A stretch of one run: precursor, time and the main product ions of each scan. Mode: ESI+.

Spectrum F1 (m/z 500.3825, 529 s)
```text
175.014 [100%]
455.327 [18%]
315.172 [14%]
176.016 [12%]
316.174 [8%]
456.333 [8%]
500.379 [7%]
193.023 [7%]
177.016 [5%]
251.038 [5%]
461.313 [5%]
447.259 [5%]
479.329 [4%]
195.096 [4%]
202.095 [4%]
111.121 [3%]
119.087 [3%]
207.223 [3%]
358.214 [3%]
141.161 [3%]
174.990 [3%]
177.114 [3%]
```

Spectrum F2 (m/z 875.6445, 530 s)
```text
421.328 [100%]
422.331 [23%]
477.309 [19%]
478.312 [10%]
175.015 [7%]
423.335 [6%]
337.150 [4%]
196.996 [3%]
419.313 [2%]
875.646 [2%]
455.326 [2%]
```

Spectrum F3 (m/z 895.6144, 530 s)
```text
441.296 [100%]
477.308 [47%]
442.301 [27%]
299.177 [26%]
478.313 [18%]
175.015 [18%]
439.331 [16%]
315.166 [12%]
455.327 [12%]
337.155 [8%]
300.177 [8%]
283.262 [7%]
176.015 [5%]
284.262 [5%]
456.333 [5%]
307.257 [4%]
447.343 [4%]
196.998 [4%]
457.335 [4%]
425.356 [4%]
440.334 [4%]
159.016 [4%]
```

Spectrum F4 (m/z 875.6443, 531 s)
```text
421.327 [100%]
422.331 [34%]
477.310 [23%]
478.308 [9%]
423.336 [7%]
196.995 [4%]
337.151 [4%]
175.013 [2%]
479.311 [2%]
419.315 [2%]
```

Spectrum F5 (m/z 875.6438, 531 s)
```text
421.327 [100%]
477.309 [22%]
422.329 [22%]
478.312 [6%]
423.332 [4%]
337.155 [3%]
175.013 [3%]
875.640 [2%]
419.315 [2%]
```

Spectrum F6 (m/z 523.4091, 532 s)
```text
383.254 [100%]
523.410 [83%]
243.097 [79%]
521.212 [31%]
479.313 [23%]
384.255 [16%]
145.121 [15%]
244.102 [11%]
131.102 [8%]
175.016 [7%]
187.036 [7%]
441.354 [6%]
99.116 [5%]
253.159 [5%]
258.935 [5%]
249.954 [5%]
250.954 [5%]
135.121 [5%]
146.123 [5%]
211.136 [5%]
480.311 [5%]
109.065 [4%]
```

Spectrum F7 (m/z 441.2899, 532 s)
```text
441.296 [100%]
299.176 [34%]
300.177 [12%]
307.262 [8%]
175.019 [4%]
439.290 [3%]
308.263 [3%]
301.186 [2%]
241.103 [2%]
124.123 [2%]
439.518 [2%]
153.993 [2%]
421.349 [2%]
109.100 [2%]
305.170 [2%]
94.042 [2%]
382.343 [2%]
227.087 [2%]
105.068 [2%]
117.067 [2%]
221.153 [2%]
245.111 [2%]
```

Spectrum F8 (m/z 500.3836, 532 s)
```text
175.014 [100%]
315.169 [68%]
455.326 [35%]
176.018 [19%]
461.312 [18%]
193.026 [12%]
316.171 [11%]
479.356 [11%]
177.090 [10%]
207.044 [8%]
111.042 [7%]
341.973 [7%]
317.175 [6%]
95.086 [6%]
163.104 [6%]
185.054 [6%]
155.102 [6%]
217.043 [6%]
365.125 [6%]
456.330 [6%]
457.331 [6%]
105.030 [5%]
```

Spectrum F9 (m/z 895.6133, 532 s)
```text
441.296 [100%]
477.309 [43%]
442.300 [32%]
299.175 [23%]
478.311 [16%]
455.324 [12%]
283.262 [10%]
175.014 [10%]
337.151 [7%]
439.330 [7%]
895.615 [5%]
443.304 [5%]
300.177 [5%]
196.993 [5%]
456.323 [4%]
284.267 [4%]
315.164 [4%]
301.175 [4%]
479.310 [3%]
177.090 [3%]
440.341 [3%]
516.321 [3%]
```

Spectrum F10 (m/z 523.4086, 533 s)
```text
383.254 [100%]
243.098 [86%]
523.411 [77%]
145.121 [31%]
384.255 [29%]
521.222 [14%]
98.983 [12%]
479.311 [9%]
187.035 [8%]
478.312 [8%]
244.104 [7%]
131.104 [6%]
249.953 [5%]
480.319 [5%]
385.263 [5%]
159.114 [4%]
235.169 [4%]
521.392 [4%]
320.893 [4%]
250.945 [3%]
497.331 [3%]
505.445 [3%]
```

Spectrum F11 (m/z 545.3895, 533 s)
```text
545.391 [100%]
185.112 [14%]
265.081 [9%]
477.311 [6%]
146.981 [5%]
266.082 [4%]
251.070 [3%]
395.366 [3%]
478.305 [3%]
314.242 [3%]
121.063 [3%]
405.233 [3%]
175.033 [3%]
177.089 [3%]
346.919 [3%]
477.458 [2%]
511.436 [2%]
119.089 [2%]
227.129 [2%]
315.170 [2%]
175.007 [2%]
507.404 [2%]
```

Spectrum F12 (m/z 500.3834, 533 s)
```text
175.014 [100%]
315.171 [49%]
455.330 [27%]
176.016 [21%]
193.024 [19%]
243.116 [12%]
157.000 [10%]
456.331 [8%]
167.031 [8%]
177.019 [7%]
457.335 [7%]
461.318 [6%]
455.262 [6%]
316.175 [5%]
131.105 [5%]
486.392 [5%]
185.041 [4%]
207.043 [4%]
285.284 [4%]
295.051 [4%]
123.044 [4%]
479.345 [4%]
```

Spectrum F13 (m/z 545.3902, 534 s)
```text
545.392 [100%]
185.115 [11%]
265.079 [6%]
405.236 [4%]
477.304 [2%]
266.082 [2%]
266.248 [2%]
542.538 [2%]
186.127 [2%]
201.124 [2%]
267.254 [2%]
492.731 [2%]
263.236 [2%]
456.314 [2%]
184.959 [2%]
227.120 [2%]
253.955 [2%]
199.172 [1%]
244.088 [1%]
479.358 [1%]
175.009 [1%]
268.093 [1%]
```

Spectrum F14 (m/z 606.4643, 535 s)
```text
606.466 [100%]
597.954 [37%]
598.455 [23%]
493.276 [9%]
115.110 [9%]
173.152 [9%]
600.430 [8%]
598.961 [7%]
233.174 [6%]
243.173 [6%]
117.090 [6%]
231.194 [5%]
135.103 [5%]
225.074 [5%]
175.133 [4%]
269.719 [4%]
327.749 [4%]
381.156 [4%]
433.262 [4%]
298.741 [4%]
600.928 [4%]
385.807 [3%]
```

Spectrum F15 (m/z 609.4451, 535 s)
```text
609.447 [100%]
606.466 [85%]
606.968 [77%]
607.414 [54%]
607.467 [42%]
598.456 [28%]
173.151 [24%]
606.409 [22%]
600.425 [21%]
598.954 [21%]
597.953 [18%]
115.111 [15%]
231.192 [14%]
600.938 [11%]
269.722 [10%]
243.174 [10%]
495.281 [9%]
298.739 [8%]
174.154 [8%]
117.090 [7%]
330.241 [6%]
405.324 [6%]
```

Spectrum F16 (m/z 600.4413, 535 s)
```text
225.075 [100%]
411.273 [61%]
467.334 [23%]
151.074 [22%]
281.138 [21%]
412.274 [21%]
523.398 [17%]
327.251 [16%]
133.063 [16%]
179.067 [16%]
299.148 [15%]
337.198 [12%]
173.151 [12%]
289.236 [11%]
248.938 [11%]
468.339 [10%]
231.196 [10%]
328.252 [10%]
189.052 [9%]
207.067 [9%]
226.078 [9%]
175.133 [9%]
```

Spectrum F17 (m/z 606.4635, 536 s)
```text
606.466 [100%]
597.953 [51%]
225.075 [47%]
545.380 [39%]
173.152 [28%]
598.458 [25%]
207.064 [18%]
321.131 [17%]
433.254 [16%]
600.428 [15%]
493.278 [14%]
546.377 [13%]
115.111 [11%]
231.194 [9%]
226.073 [9%]
601.434 [8%]
272.197 [7%]
547.393 [7%]
600.934 [7%]
494.277 [7%]
598.954 [7%]
291.220 [6%]
```

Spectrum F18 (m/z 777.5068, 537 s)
```text
777.509 [100%]
173.153 [16%]
441.206 [9%]
337.308 [8%]
117.087 [7%]
231.196 [7%]
365.136 [7%]
338.309 [6%]
772.077 [6%]
291.211 [5%]
705.461 [5%]
115.113 [4%]
772.595 [4%]
327.756 [4%]
369.156 [4%]
298.741 [4%]
214.154 [4%]
289.233 [4%]
757.540 [4%]
201.115 [4%]
774.502 [4%]
325.197 [3%]
```

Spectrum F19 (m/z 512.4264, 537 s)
```text
211.132 [100%]
175.013 [24%]
105.070 [16%]
175.108 [15%]
193.120 [13%]
177.090 [12%]
455.329 [10%]
315.177 [10%]
111.117 [9%]
186.871 [9%]
113.060 [9%]
125.057 [9%]
101.059 [8%]
193.027 [8%]
311.296 [8%]
195.131 [8%]
212.134 [8%]
119.084 [7%]
181.092 [7%]
209.113 [7%]
109.100 [7%]
193.218 [7%]
```

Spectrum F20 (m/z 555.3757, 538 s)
```text
177.090 [100%]
105.033 [25%]
178.094 [12%]
106.036 [4%]
141.113 [4%]
123.047 [4%]
553.404 [4%]
133.088 [3%]
555.371 [3%]
265.256 [2%]
511.467 [2%]
411.309 [2%]
179.097 [2%]
180.186 [2%]
204.985 [2%]
205.119 [2%]
224.095 [2%]
270.099 [2%]
111.080 [2%]
415.223 [2%]
421.327 [2%]
485.765 [2%]
```

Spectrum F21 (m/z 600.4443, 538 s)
```text
225.075 [100%]
411.272 [82%]
299.148 [67%]
327.253 [51%]
281.138 [39%]
412.274 [32%]
255.194 [32%]
523.397 [27%]
161.058 [23%]
129.053 [22%]
201.110 [19%]
133.063 [19%]
282.137 [16%]
473.306 [15%]
300.152 [14%]
264.125 [14%]
338.196 [14%]
337.199 [13%]
207.062 [11%]
328.254 [11%]
179.071 [10%]
226.078 [10%]
```

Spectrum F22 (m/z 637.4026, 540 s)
```text
637.408 [100%]
635.389 [12%]
117.086 [11%]
634.463 [11%]
635.436 [10%]
361.230 [8%]
634.427 [8%]
634.538 [8%]
177.090 [8%]
472.410 [8%]
113.068 [7%]
243.176 [7%]
255.186 [7%]
345.264 [7%]
441.283 [7%]
623.700 [7%]
135.082 [6%]
244.166 [6%]
298.738 [6%]
301.072 [6%]
362.240 [6%]
569.097 [6%]
```

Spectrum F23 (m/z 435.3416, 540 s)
```text
435.342 [100%]
149.021 [11%]
133.084 [4%]
177.113 [4%]
154.058 [4%]
256.196 [4%]
257.079 [4%]
113.954 [3%]
126.033 [3%]
155.047 [3%]
311.170 [3%]
358.842 [3%]
174.985 [3%]
187.148 [3%]
323.058 [3%]
153.071 [3%]
391.321 [3%]
421.345 [3%]
433.251 [3%]
419.378 [3%]
299.179 [2%]
```

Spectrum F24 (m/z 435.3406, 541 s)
```text
435.342 [100%]
149.019 [18%]
283.297 [13%]
225.268 [10%]
141.163 [8%]
128.151 [8%]
153.027 [8%]
155.187 [8%]
239.141 [8%]
289.180 [7%]
121.028 [7%]
330.815 [7%]
183.206 [6%]
293.176 [6%]
421.347 [6%]
155.048 [6%]
342.330 [6%]
417.392 [6%]
299.174 [5%]
391.345 [5%]
433.187 [4%]
```

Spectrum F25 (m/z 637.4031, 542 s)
```text
637.406 [100%]
115.110 [9%]
635.441 [7%]
328.264 [5%]
233.171 [5%]
117.089 [5%]
177.088 [5%]
327.769 [5%]
232.188 [4%]
406.345 [4%]
349.245 [3%]
167.105 [3%]
503.906 [3%]
185.137 [3%]
212.175 [3%]
269.714 [3%]
289.230 [3%]
322.897 [3%]
197.193 [3%]
214.152 [3%]
253.208 [3%]
325.223 [3%]
```

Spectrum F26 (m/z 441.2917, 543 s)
```text
441.295 [100%]
439.378 [14%]
111.115 [3%]
299.180 [3%]
390.212 [3%]
175.019 [2%]
439.068 [2%]
176.023 [2%]
263.103 [2%]
381.337 [2%]
423.324 [2%]
193.157 [2%]
421.366 [2%]
201.113 [2%]
363.315 [2%]
390.315 [2%]
422.348 [2%]
```

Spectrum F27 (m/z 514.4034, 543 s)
```text
255.121 [100%]
175.014 [35%]
181.048 [35%]
199.060 [28%]
256.126 [23%]
177.090 [16%]
477.305 [12%]
367.249 [11%]
109.065 [11%]
469.342 [8%]
329.189 [8%]
153.054 [7%]
315.171 [6%]
182.051 [6%]
176.019 [5%]
311.184 [5%]
316.169 [5%]
497.379 [5%]
195.134 [4%]
135.042 [4%]
257.130 [4%]
498.376 [4%]
```

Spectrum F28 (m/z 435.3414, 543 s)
```text
435.344 [100%]
154.063 [13%]
149.021 [11%]
419.371 [9%]
365.137 [8%]
133.107 [7%]
141.161 [7%]
393.341 [7%]
422.358 [7%]
417.393 [7%]
225.261 [6%]
284.305 [6%]
366.296 [6%]
```

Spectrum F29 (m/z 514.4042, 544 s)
```text
255.122 [100%]
199.059 [51%]
175.014 [50%]
181.048 [43%]
109.064 [23%]
153.053 [20%]
311.184 [17%]
256.125 [17%]
177.089 [15%]
125.057 [10%]
469.343 [10%]
477.309 [9%]
182.053 [8%]
470.344 [8%]
315.170 [7%]
367.247 [7%]
193.024 [6%]
329.187 [6%]
511.391 [6%]
200.064 [5%]
105.033 [5%]
316.168 [5%]
```

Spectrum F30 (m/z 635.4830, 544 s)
```text
635.485 [100%]
626.977 [22%]
115.110 [9%]
141.112 [8%]
627.473 [6%]
633.431 [6%]
283.262 [6%]
628.480 [5%]
632.505 [5%]
173.154 [5%]
337.106 [5%]
117.091 [5%]
633.586 [4%]
633.506 [4%]
627.982 [4%]
175.133 [4%]
203.168 [4%]
395.364 [4%]
429.275 [4%]
632.410 [3%]
301.217 [3%]
629.452 [3%]
```

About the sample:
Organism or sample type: Homo sapiens
Mass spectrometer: maXis
Sample: material: skin swab
Title: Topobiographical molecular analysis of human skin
